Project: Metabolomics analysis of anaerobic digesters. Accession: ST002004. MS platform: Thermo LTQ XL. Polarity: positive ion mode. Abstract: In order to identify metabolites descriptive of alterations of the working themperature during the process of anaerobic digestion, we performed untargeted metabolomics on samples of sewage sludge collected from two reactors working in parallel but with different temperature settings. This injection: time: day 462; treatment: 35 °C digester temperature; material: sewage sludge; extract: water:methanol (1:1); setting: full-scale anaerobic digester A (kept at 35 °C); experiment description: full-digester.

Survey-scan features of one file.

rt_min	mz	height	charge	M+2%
17.17	287.116	9.0e4	-	-
17.17	61.047	1.2e4	-	-
17.17	197.955	1.2e4	-	-
17.17	139.990	8.9e3	-	-
17.18	279.159	2.2e4	-	-
17.18	181.978	1.5e4	-	-
17.20	204.994	2.7e4	-	-
17.20	261.130	1.0e4	-	-
17.20	197.960	9.4e3	-	-
17.21	158.996	2.1e5	-	-
17.21	267.171	9.8e3	-	-
17.21	268.103	9.0e3	-	-
17.23	60.057	1.0e4	-	-
17.24	165.107	1.3e4	-	-
17.24	164.140	1.3e4	-	-
17.24	223.005	1.1e4	-	-
17.24	83.060	1.1e4	-	-
17.24	165.115	8.5e3	-	-
17.24	240.015	8.0e3	-	-
17.24	464.306	7.8e3	-	-
17.26	567.328	2.0e4	-	-
17.26	146.980	1.8e4	-	-
17.26	277.104	8.9e3	-	-
17.27	420.280	1.2e4	-	-
17.29	136.940	1.3e5	-	-
17.29	81.987	6.5e4	-	-
17.29	164.106	5.2e4	-	-
17.29	112.895	2.6e4	-	-
17.29	326.067	1.6e4	-	-
17.29	288.117	1.1e4	-	-
17.29	124.086	1.0e4	-	-
17.29	82.026	8.7e3	-	-
17.30	77.071	1.8e4	-	-
17.30	200.019	1.7e4	-	-
17.30	65.019	1.1e4	-	-
17.30	180.994	8.0e3	-	-
17.32	105.042	1.4e4	-	-
17.32	114.892	1.1e4	-	-
17.32	194.695	8.7e3	-	-
17.32	185.021	7.7e3	-	-
17.33	158.996	2.9e5	-	-
17.33	184.045	1.3e4	-	-
17.36	90.526	9.6e3	-	-
17.38	165.109	2.1e5	1	-
17.38	171.149	7.1e4	-	-
17.38	105.042	1.5e4	-	-
17.38	546.399	1.4e4	-	-
17.38	391.284	1.3e4	-	-
17.38	261.131	1.0e4	-	-
17.38	302.305	9.5e3	-	-
17.39	167.963	1.4e4	-	-
17.39	183.061	1.1e4	-	-
17.39	306.263	9.7e3	-	-
17.39	296.928	7.8e3	-	-
17.41	325.073	2.1e4	-	-
17.41	118.086	2.0e4	-	-
17.41	104.992	1.9e4	-	-
17.41	98.975	1.5e4	-	-
17.42	164.107	6.3e4	-	-
17.42	158.985	1.7e4	-	-
17.42	286.108	1.6e4	-	-
17.45	202.019	1.5e4	-	-
17.45	153.090	1.3e4	-	-
17.46	163.968	3.5e4	-	-
17.46	480.280	9.8e3	-	-
17.46	139.989	9.8e3	-	-
17.48	330.336	1.0e4	-	-
17.49	114.091	1.8e4	-	-
17.49	150.094	1.2e4	-	-
17.49	378.320	7.8e3	-	-
17.51	524.305	1.2e4	-	-
17.51	200.042	9.7e3	-	-
17.52	114.892	1.0e4	-	-
17.54	164.114	5.2e4	-	-
17.54	200.029	1.6e4	-	-
17.54	241.528	1.1e4	-	-
17.54	104.107	9.1e3	-	-
17.55	611.354	8.6e3	-	-
17.57	74.096	1.2e5	-	-
17.57	104.992	1.7e4	-	-
17.57	262.981	1.3e4	-	-
17.57	267.171	9.1e3	-	-
17.58	87.091	1.9e4	-	-
17.60	138.938	1.3e4	-	-
17.61	414.955	1.4e4	-	-
17.61	166.114	1.2e4	-	-
17.61	202.019	9.7e3	-	-
17.61	191.022	7.9e3	-	-
17.63	218.996	2.1e4	-	-
17.63	277.477	1.1e4	-	-
17.64	200.028	1.5e4	-	-
17.64	117.113	1.2e4	-	-
17.64	79.991	9.7e3	-	-
17.64	164.098	9.6e3	-	-
17.64	356.472	8.7e3	-	-
17.66	220.020	1.3e4	-	-
17.66	96.921	1.2e4	-	-
17.67	165.965	2.2e4	-	-
17.67	65.019	9.2e3	-	-
17.67	474.974	9.0e3	-	-
